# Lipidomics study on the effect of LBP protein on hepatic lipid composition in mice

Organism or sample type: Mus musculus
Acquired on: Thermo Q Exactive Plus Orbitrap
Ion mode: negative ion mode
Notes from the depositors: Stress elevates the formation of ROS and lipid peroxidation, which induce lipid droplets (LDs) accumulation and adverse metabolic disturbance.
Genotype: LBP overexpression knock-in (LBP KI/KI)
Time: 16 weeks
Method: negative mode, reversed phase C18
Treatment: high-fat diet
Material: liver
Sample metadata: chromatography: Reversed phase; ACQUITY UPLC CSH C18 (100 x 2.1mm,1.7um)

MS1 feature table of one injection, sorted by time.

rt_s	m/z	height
179	228.1586	4.9e4
179	564.3276	4.5e4
179	236.1035	4.5e4
180	272.2295	6.1e4
180	228.9748	4.1e4
182	1003.6692	1.9e5
182	471.3297	1.4e5
182	1071.6554	7.9e4
182	313.2000	5.9e4
182	289.1274	5.3e4
182	363.8737	3.5e4
183	700.2403	1.3e5
183	660.3695	9.0e4
183	626.2352	7.4e4
183	660.3066	6.2e4
183	621.2343	5.8e4
183	693.2152	5.4e4
184	564.2678	2.8e5
184	538.2646	2.2e5
184	746.2385	2.0e5
184	580.2310	2.0e5
184	600.2563	1.5e5
184	814.2249	1.5e5
184	632.2541	1.5e5
184	648.2183	1.4e5
184	578.2737	1.3e5
184	716.2055	1.2e5
184	592.3204	1.2e5
184	983.6036	1.2e5
184	283.2623	9.3e4
184	694.2214	8.4e4
184	830.1948	7.9e4
184	241.0237	6.6e4
184	662.2743	6.4e4
184	1051.5905	5.0e4
184	622.2361	4.7e4
184	630.2011	4.0e4
184	271.1167	4.0e4
186	961.6219	2.4e5
186	752.2548	1.6e5
186	606.2520	1.1e5
186	820.2413	8.9e4
186	228.9583	7.8e4
186	254.9373	7.0e4
186	758.2091	6.8e4
186	625.2289	6.8e4
186	690.2224	6.5e4
186	649.3408	6.5e4
186	768.2274	6.3e4
186	215.0237	4.3e4
186	335.0589	3.5e4
187	594.2866	7.4e4
187	882.2109	7.3e4
187	784.1931	6.4e4
187	344.1331	4.4e4
187	327.2519	4.3e4
187	778.1754	4.0e4
187	270.7490	3.7e4
188	247.8080	1.8e5
188	762.2088	6.2e4
188	578.3434	5.7e4
188	269.1375	4.3e4
190	506.3217	2.4e5
190	253.1427	3.5e4
191	346.0536	4.7e4
191	486.3485	3.6e4
192	365.9707	5.1e4
192	627.3482	4.0e4
192	204.9917	3.8e4
196	501.9454	3.5e4
198	288.9345	1.3e5
198	515.1867	5.2e4
198	489.1881	4.6e4
198	371.2181	4.3e4
198	243.9560	3.7e4
198	449.1603	3.6e4
199	304.0007	5.9e4
199	253.2155	4.7e4
199	433.9579	4.5e4
199	214.9923	3.9e4
200	692.4467	6.4e4
203	490.9292	4.7e4
204	371.9877	4.4e4
206	342.2450	3.6e4
209	215.0660	3.8e4
209	455.2473	3.7e4
213	279.2311	1.8e5
213	582.3749	1.5e5
214	464.3116	1.4e5
217	446.8285	3.7e4
217	458.8602	3.5e4
218	313.2728	2.1e5
219	609.3465	3.7e4
223	494.3225	1.0e5
225	466.3273	5.6e4
228	214.9522	4.2e4
229	722.4577	9.8e4
229	643.2616	5.2e4
229	270.7492	3.9e4
229	215.8359	3.7e4
